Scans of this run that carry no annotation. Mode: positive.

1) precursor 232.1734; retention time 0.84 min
  (86.0964 100.0)
  (87.0996 77.0)
  (118.0861 3.0)
  (119.0895 1.8)
  (132.1019 1.4)
  (133.1052 1.3)
  (186.1681 3.8)
  (232.1736 10.7)

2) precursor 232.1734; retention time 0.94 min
  (86.0964 100.0)
  (87.0997 76.4)
  (118.0862 3.4)
  (119.0895 2.3)
  (132.1018 2.7)
  (133.1053 2.7)
  (186.1682 5.9)
  (232.1737 11.7)

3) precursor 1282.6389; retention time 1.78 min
  (110.0711 53.5)
  (155.0929 8.6)
  (166.0613 18.5)
  (203.0918 3.8)
  (207.1246 8.2)
  (217.1192 6.5)
  (221.1005 4.3)
  (235.1187 100.0)
  (251.0970 6.5)
  (252.0810 5.1)
  (252.1462 5.1)
  (266.1239 9.3)
  (269.1062 60.2)
  (276.1081 9.2)
  (279.3479 4.4)
  (304.8300 4.2)
  (314.1706 19.9)
  (335.1190 4.3)
  (363.1784 22.9)
  (379.1533 8.0)
  (397.1652 21.6)
  (546.9109 4.4)
  (1145.2661 5.3)

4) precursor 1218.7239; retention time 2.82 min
  (86.0964 2.8)
  (93.0446 1.4)
  (110.0712 36.0)
  (138.0658 3.8)
  (166.0616 2.5)
  (178.1338 11.3)
  (183.1490 11.4)
  (206.1287 3.5)
  (211.1439 7.5)
  (223.1552 36.3)
  (229.1545 100.0)
  (234.1234 2.2)
  (251.1499 39.5)
  (342.2391 1.6)
  (364.2335 3.7)
  (433.2910 1.5)
  (439.2906 13.4)
  (461.2868 7.9)
  (552.3742 1.6)
  (689.4337 43.2)

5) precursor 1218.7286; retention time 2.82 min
  (86.0965 3.6)
  (110.0712 36.4)
  (138.0662 4.3)
  (166.0610 2.3)
  (178.1337 13.1)
  (183.1492 12.0)
  (206.1281 3.5)
  (211.1438 7.9)
  (223.1552 38.0)
  (229.1544 100.0)
  (234.1237 2.1)
  (251.1498 42.3)
  (364.2352 3.1)
  (439.2908 14.7)
  (461.2868 9.2)
  (689.4340 46.8)

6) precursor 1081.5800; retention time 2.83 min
  (84.0754 2.5)
  (268.8337 2.9)
  (342.1433 13.1)
  (437.8037 3.5)
  (439.1955 31.7)
  (552.2782 100.0)
  (844.1367 3.1)

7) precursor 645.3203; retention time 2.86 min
  (86.0964 4.7)
  (115.0867 11.8)
  (120.0807 5.0)
  (127.0498 3.4)
  (127.0867 1.8)
  (130.0683 2.9)
  (147.0765 4.6)
  (155.0812 4.1)
  (183.1489 6.3)
  (217.1333 33.2)
  (224.1028 11.0)
  (229.1544 100.0)
  (242.1134 1.8)
  (243.1329 1.6)
  (244.1291 10.9)
  (245.1277 6.3)
  (252.0980 8.4)
  (263.1385 3.3)
  (270.1081 16.6)
  (277.1356 1.5)
  (305.1306 1.2)
  (341.1816 16.2)
  (371.1713 6.9)
  (389.1807 17.3)
  (399.1674 1.2)
  (417.1760 16.3)
  (473.2752 1.8)
  (645.3137 9.2)

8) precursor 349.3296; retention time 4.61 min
  (91.0543 26.0)
  (92.0575 11.3)
  (94.9000 1.0)
  (136.1115 1.1)
  (256.2632 5.6)
  (257.2664 14.4)
  (330.3032 0.9)
  (349.3291 100.0)

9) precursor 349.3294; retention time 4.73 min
  (81.9434 1.0)
  (85.9359 1.3)
  (91.0542 33.8)
  (92.0574 13.6)
  (136.1115 1.5)
  (240.2681 1.9)
  (241.2713 4.1)
  (256.2628 5.3)
  (257.2662 15.8)
  (349.3291 100.0)

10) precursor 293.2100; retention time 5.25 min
  (149.0234 6.4)
  (278.0239 32.0)
  (293.2071 100.0)

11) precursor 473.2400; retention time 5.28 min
  (87.9571 2.5)
  (144.8110 2.4)
  (162.0671 2.9)
  (177.0902 3.0)
  (178.0988 18.3)
  (182.0130 11.0)
  (185.0362 16.4)
  (197.0363 55.9)
  (205.0856 2.6)
  (209.0342 2.4)
  (211.0539 3.1)
  (213.0676 16.6)
  (225.0688 3.2)
  (233.1904 22.8)
  (241.0630 100.0)
  (261.3210 2.4)
  (363.9247 2.6)
  (405.0682 2.7)
  (473.2451 47.2)

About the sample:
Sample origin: Bacillus cereus
Instrument: Q Exactive
Preparation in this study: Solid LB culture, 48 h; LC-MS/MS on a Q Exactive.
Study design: Bacillus cereus AH187 wild type and mutant strains were grown on solid LB medium for 48 h. The design compares mutants with the wild type by untargeted mass spectrometry.
Time: 48 h
Strain: AH187
Medium: LB agar
Genotype: cesPT mutant
Project: Baccereus
